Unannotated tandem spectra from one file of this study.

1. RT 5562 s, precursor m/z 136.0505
[
80.049 (7)
81.034 (1)
108.044 (1)
136.051 (100)
]
